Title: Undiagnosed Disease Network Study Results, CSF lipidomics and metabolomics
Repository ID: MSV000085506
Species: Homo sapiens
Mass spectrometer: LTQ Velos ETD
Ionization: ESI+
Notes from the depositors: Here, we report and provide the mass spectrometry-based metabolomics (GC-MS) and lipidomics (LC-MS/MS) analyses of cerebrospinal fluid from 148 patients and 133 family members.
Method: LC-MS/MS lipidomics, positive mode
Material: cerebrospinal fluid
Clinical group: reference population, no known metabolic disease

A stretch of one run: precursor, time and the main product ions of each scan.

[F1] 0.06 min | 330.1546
186.1104 | 1000 / 312.2617 | 651 / 258.1454 | 587 / 313.2418 | 485 / 145.0303 | 416 / 270.2327 | 369 / 256.2189 | 224 / 244.8781 | 215 / 237.1560 | 174 / 181.0043 | 147 / 286.0725 | 142 / 238.1414 | 132 / 302.3164 | 112 / 273.3203 | 107 / 187.0938 | 106 / 219.2202 | 102 / 268.3003 | 98 / 213.1937 | 94 / 292.1311 | 94 / 267.2529 | 93 / 294.3518 | 93 / 286.9886 | 90 / 205.0511 | 88 / 248.0711 | 87 / 293.0356 | 85 / 211.1898 | 83 / 183.1678 | 81 / 253.8116 | 74

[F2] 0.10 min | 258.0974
239.9584 | 1000 / 241.0483 | 744 / 217.0884 | 251 / 104.1254 | 200 / 200.1098 | 197 / 186.1112 | 172 / 223.1643 | 169 / 213.2006 | 160 / 199.1212 | 125 / 183.1758 | 86 / 215.0051 | 84 / 106.1335 | 84 / 168.0860 | 81 / 173.1483 | 77 / 198.1350 | 65 / 239.0646 | 60 / 90.0801 | 44

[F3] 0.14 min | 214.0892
196.1825 | 1000 / 173.0905 | 359 / 158.0482 | 307 / 161.0968 | 237 / 156.9416 | 213 / 113.9836 | 203 / 197.2052 | 163 / 182.0136 | 162 / 168.0835 | 96 / 185.9769 | 82 / 87.9302 | 58 / 155.1646 | 53

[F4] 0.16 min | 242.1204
224.2611 | 1000 / 182.0934 | 428 / 81.0429 | 384 / 156.1269 | 304 / 188.1787 | 170 / 200.0714 | 168 / 206.8818 | 157 / 225.0532 | 130 / 201.1694 | 76 / 106.1158 | 75 / 169.9164 | 70 / 210.9332 | 70 / 214.8750 | 67 / 157.0028 | 64 / 197.2409 | 57 / 180.9271 | 54 / 183.0905 | 53 / 218.8318 | 53 / 223.1707 | 43 / 197.9572 | 41

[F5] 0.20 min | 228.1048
210.0888 | 1000 / 193.2238 | 920 / 211.2426 | 783 / 170.0522 | 713 / 175.1922 | 624 / 169.1158 | 438 / 174.1122 | 281 / 194.1750 | 173 / 167.1763 | 141 / 182.1622 | 135 / 128.0782 | 131 / 125.0778 | 111 / 181.2001 | 90 / 154.0063 | 70 / 186.9269 | 68 / 59.9048 | 65

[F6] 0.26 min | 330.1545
186.1530 | 1000 / 312.0968 | 984 / 313.1562 | 387 / 145.1018 | 329 / 258.2697 | 320 / 270.0436 | 248 / 256.2016 | 238 / 272.0904 | 215 / 244.9836 | 176 / 207.2372 | 142 / 284.1904 | 132 / 255.1327 | 106 / 270.9872 | 99 / 248.2187 | 87 / 238.2808 | 85 / 295.2202 | 76 / 289.0831 | 75 / 296.3192 | 72 / 299.7190 | 69 / 199.2291 | 61 / 277.1835 | 60 / 247.1750 | 60 / 272.9319 | 58 / 205.7562 | 52 / 253.9814 | 52 / 259.2742 | 49 / 239.2240 | 45 / 268.1890 | 43

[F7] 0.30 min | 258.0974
241.2270 | 1000 / 240.0591 | 480 / 216.9092 | 240 / 178.1902 | 225 / 183.1809 | 184 / 132.0876 | 165 / 225.1122 | 154 / 199.0276 | 149 / 112.0923 | 138 / 212.1820 | 136 / 170.0984 | 98 / 201.2549 | 95 / 237.8256 | 90 / 214.2335 | 89 / 195.1490 | 74 / 157.1838 | 66 / 227.2712 | 53 / 215.0191 | 51 / 233.0330 | 48 / 177.1862 | 47

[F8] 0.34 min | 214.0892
196.1270 | 1000 / 197.1881 | 832 / 88.0429 | 397 / 186.1667 | 347 / 158.0649 | 302 / 57.9939 | 218 / 179.0998 | 206 / 136.0640 | 178 / 99.1094 | 122 / 137.1565 | 118 / 100.1171 | 101 / 71.9817 | 101 / 154.1817 | 80 / 139.0509 | 62 / 151.1036 | 51 / 172.8236 | 49 / 177.1931 | 40

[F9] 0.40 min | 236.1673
104.0574 | 1000 / 218.1845 | 149 / 171.1467 | 103 / 159.1385 | 77

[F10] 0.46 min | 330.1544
330.1496 | 1000 / 186.0677 | 188 / 313.2154 | 89 / 270.0462 | 78 / 312.1561 | 75 / 145.1492 | 50 / 258.1562 | 45 / 256.2908 | 35 / 311.3818 | 33 / 272.1578 | 28 / 244.9126 | 27 / 211.0124 | 24 / 207.1785 | 24 / 271.0287 | 21 / 269.1047 | 20 / 268.1776 | 19 / 230.0872 | 18 / 295.0199 | 18 / 272.8572 | 17 / 286.0559 | 16 / 176.0781 | 15 / 267.2010 | 15 / 255.2276 | 15 / 177.9943 | 14 / 274.2718 | 13 / 186.9915 | 12 / 245.7570 | 12 / 237.1574 | 12

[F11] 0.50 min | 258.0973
241.2018 | 1000 / 239.9527 | 867 / 200.1791 | 751 / 216.7673 | 598 / 198.0249 | 582 / 201.2412 | 413 / 181.1950 | 290 / 171.0638 | 184 / 226.0275 | 177 / 223.1970 | 173 / 140.1718 | 171 / 186.1194 | 157 / 173.0783 | 139 / 211.0936 | 134 / 180.0119 | 121 / 109.0724 | 115 / 114.0979 | 112 / 199.1789 | 101 / 182.2097 | 96 / 188.1898 | 92 / 122.9836 | 81 / 212.1110 | 79 / 84.0930 | 76 / 233.7602 | 75 / 104.1309 | 75 / 105.0895 | 53 / 124.1329 | 49 / 190.2041 | 46

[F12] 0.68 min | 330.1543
186.0672 | 1000 / 145.1311 | 503 / 312.2137 | 488 / 244.9705 | 245 / 313.1938 | 219 / 272.2208 | 213 / 258.1642 | 192 / 270.2981 | 151 / 207.1141 | 144 / 271.0603 | 144 / 256.2050 | 138 / 293.9617 | 108 / 229.2029 | 92 / 288.8111 | 84 / 286.0417 | 78 / 259.0283 | 74 / 267.1734 | 71 / 247.7472 | 55 / 144.1018 | 54 / 237.0885 | 53 / 249.1954 | 48 / 295.0471 | 48 / 272.9811 | 43 / 277.1064 | 43

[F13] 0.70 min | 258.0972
216.8458 | 1000 / 241.2225 | 920 / 197.9625 | 905 / 199.9663 | 711 / 201.2593 | 587 / 184.1811 | 558 / 202.0214 | 450 / 183.1995 | 411 / 215.0501 | 296 / 186.2301 | 254 / 172.9987 | 223 / 127.0452 | 179 / 85.0443 | 169 / 168.0842 | 166 / 95.0638 | 154 / 222.2687 | 150 / 212.1604 | 141 / 129.1210 | 119 / 182.1222 | 115 / 180.9524 | 114 / 114.0174 | 110 / 188.2050 | 99 / 223.2222 | 84 / 81.0114 | 70

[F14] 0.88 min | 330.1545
186.0716 | 1000 / 312.2335 | 444 / 313.1586 | 352 / 145.1405 | 306 / 270.1125 | 300 / 238.2161 | 241 / 258.0226 | 224 / 272.2355 | 219 / 272.9624 | 208 / 311.1891 | 202 / 294.0937 | 193 / 270.9333 | 191 / 207.2158 | 164 / 213.0585 | 153 / 253.1308 | 152 / 252.0042 | 145 / 288.7970 | 128 / 237.1992 | 125 / 320.8382 | 98 / 315.6601 | 97 / 189.1085 | 93 / 232.7608 | 72 / 295.1969 | 70 / 285.9936 | 70 / 248.8593 | 62 / 197.9372 | 58 / 304.1394 | 49 / 143.0667 | 45

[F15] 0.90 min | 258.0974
240.0417 | 1000 / 241.1447 | 762 / 216.8053 | 220 / 212.0363 | 217 / 215.1064 | 192 / 200.0291 | 161 / 198.9899 | 140 / 201.0744 | 136 / 166.1076 | 125 / 100.0841 | 118 / 197.9737 | 106 / 243.2914 | 86 / 186.1559 | 86 / 173.1010 | 83 / 214.0070 | 81 / 80.9886 | 75 / 222.0486 | 70 / 223.0725 | 60 / 124.1613 | 55 / 230.1947 | 52

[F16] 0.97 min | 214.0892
196.1044 | 1000 / 158.0453 | 847 / 197.1424 | 695 / 172.9904 | 370 / 156.1908 | 362 / 151.1816 | 339 / 154.1813 | 325 / 139.0795 | 228 / 143.8727 | 159 / 132.0197 | 152 / 100.0287 | 146 / 89.1222 | 108 / 185.0920 | 97 / 128.1316 | 90 / 198.9240 | 88 / 84.0181 | 75 / 157.0099 | 73

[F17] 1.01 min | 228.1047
211.2177 | 1000 / 210.2200 | 709 / 193.0791 | 572 / 170.0449 | 260 / 175.1545 | 212 / 186.9568 | 196 / 200.1822 | 163 / 164.9245 | 163 / 168.1601 | 150 / 156.1441 | 134 / 184.0945 | 129 / 171.0807 | 79 / 108.0183 | 67 / 187.9384 | 60 / 204.9378 | 53 / 169.1263 | 49

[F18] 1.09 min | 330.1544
330.1559 | 1000 / 186.1270 | 186 / 312.1813 | 86 / 313.2079 | 72 / 270.1224 | 71 / 245.0240 | 67 / 311.2311 | 59 / 145.0931 | 54 / 238.2469 | 31 / 207.2524 | 30 / 272.1509 | 28 / 256.1931 | 27 / 271.0193 | 26 / 241.1208 | 24 / 268.3210 | 19 / 73.0117 | 18 / 284.9808 | 18 / 258.1902 | 15 / 293.9366 | 15 / 118.0275 | 15 / 213.1818 | 14 / 252.0981 | 14 / 186.9722 | 12 / 234.0663 | 12 / 262.2258 | 11 / 169.1342 | 11 / 243.8127 | 11 / 248.0306 | 10

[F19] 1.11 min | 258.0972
241.2338 | 1000 / 200.0223 | 563 / 240.0746 | 420 / 115.0135 | 235 / 226.2470 | 227 / 185.9950 | 187 / 216.9337 | 162 / 102.0358 | 158 / 215.1072 | 153 / 175.1740 | 147 / 183.2262 | 142 / 201.0041 | 137 / 214.0024 | 126 / 153.0059 | 113 / 144.1690 | 111 / 168.1596 | 96 / 252.9503 | 72 / 146.0134 | 44

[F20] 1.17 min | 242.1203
182.0761 | 1000 / 206.0609 | 521 / 224.1932 | 517 / 225.2180 | 359 / 199.9695 | 282 / 184.0833 | 275 / 199.0550 | 218 / 156.9995 | 185 / 154.1500 | 181 / 87.8932 | 151 / 196.2258 | 130 / 169.1720 | 130 / 201.0047 | 120 / 168.0807 | 110 / 144.8955 | 92 / 124.0388 | 79 / 210.0193 | 75 / 153.1224 | 74 / 195.2368 | 71 / 83.0198 | 51 / 163.0315 | 43 / 179.0880 | 41

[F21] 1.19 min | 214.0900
196.1232 | 1000 / 173.0529 | 530 / 197.1834 | 513 / 161.2038 | 275 / 156.9220 | 268 / 135.1161 | 261 / 177.2231 | 199 / 155.1844 | 191 / 158.1864 | 150 / 95.0707 | 115 / 169.9288 | 112 / 181.0639 | 86 / 144.0218 | 75 / 143.1470 | 73 / 153.8903 | 72 / 97.0531 | 56 / 137.1589 | 41

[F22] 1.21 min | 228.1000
211.2404 | 1000 / 210.2298 | 853 / 193.1562 | 807 / 174.9765 | 296 / 170.0065 | 247 / 165.0802 | 214 / 167.8907 | 170 / 109.0739 | 166 / 128.0975 | 77 / 197.9978 | 62 / 129.1573 | 50 / 187.1169 | 47

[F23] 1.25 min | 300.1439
283.1632 | 1000 / 282.2331 | 611 / 214.9505 | 221 / 240.0890 | 212 / 242.1597 | 157 / 241.0867 | 153 / 186.1378 | 151 / 168.1383 | 134 / 254.2580 | 130 / 154.1490 | 127 / 291.6909 | 101 / 225.1203 | 92 / 227.8820 | 77 / 265.0572 | 76 / 258.2174 | 72 / 273.9484 | 71 / 180.9214 | 66 / 90.0957 | 61 / 258.8676 | 60 / 109.1451 | 54 / 264.2479 | 54 / 279.9496 | 46 / 175.0690 | 45

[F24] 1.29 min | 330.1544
186.1246 | 1000 / 312.2195 | 381 / 271.1015 | 357 / 313.2185 | 342 / 145.1349 | 275 / 270.0995 | 266 / 311.1866 | 180 / 273.1407 | 165 / 295.2531 | 152 / 294.1243 | 120 / 207.1244 | 115 / 238.2202 | 113 / 244.9813 | 94 / 247.7352 | 90 / 256.2323 | 85 / 73.0191 | 82 / 199.1729 | 73 / 289.0167 | 72 / 272.0162 | 72 / 258.0222 | 72 / 201.1797 | 68 / 129.0358 | 60 / 287.0605 | 58 / 176.1233 | 55 / 182.1649 | 54 / 252.1668 | 47 / 125.0453 | 45 / 108.0374 | 43

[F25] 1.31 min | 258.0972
240.2616 | 1000 / 241.1181 | 690 / 186.1288 | 527 / 199.9888 | 348 / 226.0005 | 261 / 242.1454 | 232 / 166.1690 | 226 / 216.1494 | 222 / 199.0574 | 213 / 214.1231 | 195 / 139.0757 | 175 / 217.0226 | 151 / 160.0356 | 139 / 174.0865 | 130 / 225.2718 | 121 / 162.9666 | 111 / 222.2806 | 104 / 196.0232 | 102 / 183.1436 | 94 / 223.0466 | 92 / 187.2155 | 90 / 214.8880 | 86 / 125.1261 | 85 / 176.2039 | 85 / 96.1244 | 76 / 212.8545 | 73 / 157.0439 | 66 / 220.0278 | 58

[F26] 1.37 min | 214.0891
196.1724 | 1000 / 173.1484 | 722 / 179.0392 | 475 / 157.9662 | 389 / 197.1928 | 311 / 81.0837 | 227 / 155.0812 | 201 / 194.0923 | 173 / 186.0322 | 161 / 95.1067 | 156 / 152.0732 | 126 / 113.1092 | 122 / 128.0073 | 122 / 187.0620 | 114 / 184.1944 | 101 / 185.1559 | 92 / 172.1563 | 89

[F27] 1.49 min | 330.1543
186.1060 | 1000 / 312.3359 | 319 / 258.0012 | 225 / 272.0273 | 173 / 245.0032 | 167 / 313.2711 | 160 / 311.2925 | 155 / 145.0824 | 155 / 270.9469 | 147 / 270.1559 | 141 / 293.8784 | 121 / 211.1400 | 117 / 219.2304 | 93 / 169.1300 | 89 / 295.1765 | 84 / 170.0707 | 76 / 262.0213 | 72 / 170.9045 | 67 / 288.9736 | 66 / 201.0803 | 64 / 286.9886 | 55 / 83.0859 | 53 / 192.1896 | 53 / 207.1749 | 53 / 283.3166 | 51 / 199.9540 | 51 / 215.1143 | 48 / 255.1172 | 48

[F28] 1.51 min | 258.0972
240.1320 | 1000 / 241.1909 | 920 / 216.0997 | 819 / 197.9626 | 576 / 239.2790 | 218 / 216.9144 | 210 / 186.0779 | 201 / 139.0392 | 188 / 173.1305 | 132 / 176.1908 | 123 / 196.9212 | 121 / 214.0452 | 112 / 124.0113 | 90 / 233.1422 | 80 / 191.1203 | 73 / 181.9589 | 70 / 205.2579 | 69 / 125.0204 | 63 / 170.1804 | 60 / 200.2008 | 55 / 235.0085 | 41

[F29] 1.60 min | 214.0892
196.1862 | 1000 / 197.0700 | 930 / 157.0763 | 812 / 195.2327 | 716 / 158.0936 | 365 / 173.0548 | 363 / 88.0953 | 361 / 146.1047 | 233 / 170.1472 | 229 / 172.0915 | 224 / 97.0776 | 219 / 80.9686 | 215 / 123.0218 | 203 / 169.1342 | 167 / 73.0932 | 163 / 113.0950 | 114 / 128.0786 | 90

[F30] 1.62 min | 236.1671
104.0393 | 1000 / 218.2350 | 165 / 171.1330 | 121 / 159.1063 | 81

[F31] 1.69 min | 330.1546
186.1455 | 1000 / 312.2674 | 535 / 270.2073 | 437 / 145.0812 | 421 / 313.0863 | 355 / 258.1243 | 237 / 272.2122 | 217 / 311.2687 | 208 / 244.7834 | 201 / 273.1801 | 173 / 238.1684 | 166 / 271.0850 | 159 / 268.0572 | 141 / 254.0667 | 139 / 288.7448 | 117 / 294.1668 | 111 / 295.2922 | 107 / 259.0317 | 101 / 207.1328 | 96 / 286.0277 | 85 / 194.0028 | 72 / 267.0025 | 68 / 199.1665 | 62 / 261.0012 | 62 / 216.0011 | 54 / 240.9083 | 54 / 297.2518 | 53 / 138.1530 | 51

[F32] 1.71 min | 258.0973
241.1439 | 1000 / 240.0963 | 617 / 216.8726 | 398 / 198.9890 | 322 / 186.2073 | 256 / 200.1417 | 231 / 109.1426 | 157 / 212.1653 | 138 / 198.1084 | 134 / 214.2270 | 129 / 248.9111 | 89 / 93.1010 | 79 / 185.1497 | 75 / 172.0013 | 59 / 158.9922 | 51 / 215.9656 | 49 / 111.1028 | 41

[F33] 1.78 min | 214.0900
196.1675 | 1000 / 197.2435 | 772 / 141.8959 | 320 / 157.9827 | 250 / 157.1892 | 224 / 184.0977 | 180 / 155.1623 | 178 / 212.0799 | 175 / 57.9750 | 170 / 178.9880 | 150 / 173.0900 | 127 / 138.0149 | 50

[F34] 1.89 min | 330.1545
186.0262 | 1000 / 312.2579 | 630 / 207.0676 | 359 / 295.0556 | 306 / 313.1546 | 298 / 145.0826 | 286 / 272.1620 | 244 / 73.0524 | 193 / 258.1367 | 173 / 286.0311 | 119 / 245.0599 | 118 / 248.0416 | 105 / 195.1753 | 101 / 254.0367 | 95 / 252.0206 | 89 / 267.2358 | 87 / 213.0657 | 86 / 186.8328 | 84 / 268.2830 | 77 / 248.8796 | 75 / 240.0309 | 73 / 316.2297 | 70 / 258.9059 | 70 / 214.1401 | 59 / 169.1033 | 55 / 97.0800 | 50 / 315.1470 | 49 / 288.0276 | 48

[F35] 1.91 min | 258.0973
240.1447 | 1000 / 241.2307 | 458 / 215.9980 | 354 / 199.0406 | 328 / 230.1198 | 213 / 186.1095 | 203 / 99.1161 | 158 / 177.8999 | 144 / 198.0131 | 130 / 214.1544 | 123 / 222.0384 | 114 / 172.9483 | 106 / 201.1830 | 86 / 200.0703 | 79 / 157.1762 | 76 / 150.1018 | 76 / 153.0626 | 76 / 244.7751 | 65 / 202.1349 | 59 / 214.8562 | 57 / 125.0309 | 55 / 80.9772 | 54 / 216.7713 | 54 / 142.0257 | 50 / 145.0787 | 41 / 169.0460 | 41

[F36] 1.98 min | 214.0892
196.2079 | 1000 / 158.1145 | 919 / 197.1768 | 690 / 173.0487 | 633 / 168.1384 | 390 / 179.1513 | 383 / 170.1811 | 376 / 172.0284 | 277 / 153.1448 | 267 / 88.0526 | 231 / 84.1186 | 212 / 186.9240 | 193 / 90.0673 | 128 / 140.1159 | 128 / 86.8984 | 104 / 195.1355 | 96

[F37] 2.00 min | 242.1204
224.1037 | 1000 / 182.1624 | 979 / 225.0713 | 570 / 201.0121 | 261 / 156.8309 | 234 / 81.0512 | 229 / 196.1368 | 173 / 129.1483 | 128 / 204.1530 | 127 / 199.1627 | 125 / 109.0557 | 110 / 197.1230 | 94 / 179.0971 | 68 / 59.9397 | 44

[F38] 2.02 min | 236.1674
104.0320 | 1000 / 171.0664 | 178 / 218.2516 | 154 / 159.0818 | 77

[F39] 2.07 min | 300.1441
283.1654 | 1000 / 282.1684 | 630 / 242.1973 | 156 / 240.1408 | 152 / 199.0534 | 148 / 258.0400 | 134 / 239.1176 | 114 / 243.2767 | 111 / 241.2043 | 100 / 200.1657 | 88 / 265.1189 | 78 / 263.9777 | 74 / 212.9062 | 74 / 223.0919 | 74 / 147.1829 | 73 / 232.0366 | 70 / 244.3063 | 62 / 262.9529 | 61 / 256.2175 | 60

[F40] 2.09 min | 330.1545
186.0640 | 1000 / 270.1585 | 461 / 313.1046 | 370 / 312.2965 | 362 / 145.1363 | 356 / 311.2185 | 351 / 207.1045 | 242 / 287.9505 | 241 / 272.2112 | 203 / 294.0229 | 202 / 288.7870 | 201 / 245.0048 | 195 / 258.1288 | 166 / 286.0769 | 160 / 270.9113 | 150 / 213.2443 | 128 / 308.9001 | 124 / 211.1191 | 120 / 219.0847 | 90 / 97.1173 | 70 / 250.0195 | 69 / 247.9579 | 66 / 261.9119 | 66 / 272.8683 | 63 / 295.6883 | 62 / 240.0941 | 59 / 296.3223 | 57 / 253.2065 | 51

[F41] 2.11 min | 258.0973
240.1693 | 1000 / 241.0941 | 565 / 197.9788 | 274 / 186.1018 | 263 / 223.1567 | 237 / 214.0984 | 233 / 216.8552 | 208 / 201.2444 | 202 / 200.0413 | 187 / 183.2300 | 174 / 216.0383 | 169 / 227.1476 | 161 / 143.1592 | 119 / 215.0445 | 109 / 230.0992 | 109 / 199.1846 | 97 / 182.1201 | 89 / 144.1898 | 77 / 156.1245 | 69 / 226.2652 | 64 / 177.9914 | 61 / 155.1662 | 52 / 202.0336 | 47

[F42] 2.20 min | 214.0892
171.1263 | 1000 / 196.0513 | 494 / 197.2457 | 351 / 186.0688 | 273 / 113.1552 | 97 / 195.0429 | 84 / 168.1847 | 77 / 157.1249 | 72 / 178.2178 | 68 / 172.0695 | 66 / 158.0681 | 64 / 170.2018 | 48 / 182.2334 | 42

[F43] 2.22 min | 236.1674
104.0746 | 1000 / 219.0710 | 239 / 218.1719 | 166 / 171.2022 | 123 / 159.1334 | 53 / 193.1391 | 46 / 208.0760 | 45 / 131.0533 | 43

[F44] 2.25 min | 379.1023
321.0078 | 1000 / 361.2174 | 136 / 370.7103 | 77 / 360.1938 | 45

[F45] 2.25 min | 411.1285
227.0677 | 1000 / 127.0153 | 327 / 368.2275 | 320 / 353.0765 | 158 / 197.0573 | 114

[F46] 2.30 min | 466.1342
114.0660 | 1000 / 227.0679 | 580 / 127.0153 | 184 / 197.0573 | 96 / 353.0761 | 80

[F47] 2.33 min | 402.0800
385.1890 | 1000 / 114.0346 | 520 / 367.1321 | 121 / 384.3733 | 120 / 383.2653 | 80 / 263.1273 | 51

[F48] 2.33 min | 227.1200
127.0153 | 1000 / 114.0660 | 692 / 210.1852 | 111

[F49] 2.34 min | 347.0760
329.1591 | 1000 / 315.0922 | 896 / 330.1357 | 414 / 311.2377 | 226 / 328.3806 | 218 / 287.1028 | 209 / 338.2599 | 197 / 283.3275 | 187 / 257.1809 | 139 / 288.9520 | 139 / 304.1571 | 136 / 319.2300 | 131 / 225.1119 | 117 / 114.1167 | 111 / 303.1051 | 109 / 233.2928 | 105 / 215.1206 | 100 / 234.2038 | 96 / 227.0825 | 88 / 241.2934 | 86 / 259.1528 | 85 / 269.1001 | 68 / 267.1740 | 65 / 194.9228 | 64 / 301.2530 | 62 / 210.2231 | 61 / 256.1772 | 58 / 171.0595 | 57

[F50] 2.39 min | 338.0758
321.0936 | 1000 / 320.1138 | 272 / 225.1048 | 140 / 211.9842 | 85 / 306.2278 | 68 / 227.1082 | 64 / 292.1735 | 59 / 303.2633 | 52 / 278.1471 | 52 / 294.8091 | 47 / 263.2194 | 44 / 195.0915 | 43

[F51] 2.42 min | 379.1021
321.0492 | 1000 / 195.0415 | 658 / 259.7793 | 205 / 130.9553 | 193 / 219.9771 | 180 / 360.4120 | 180 / 274.8948 | 175 / 348.9246 | 171 / 154.1140 | 171 / 297.2662 | 167 / 200.9327 | 162
